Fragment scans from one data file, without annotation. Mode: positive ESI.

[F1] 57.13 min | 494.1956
494.1956: 100%
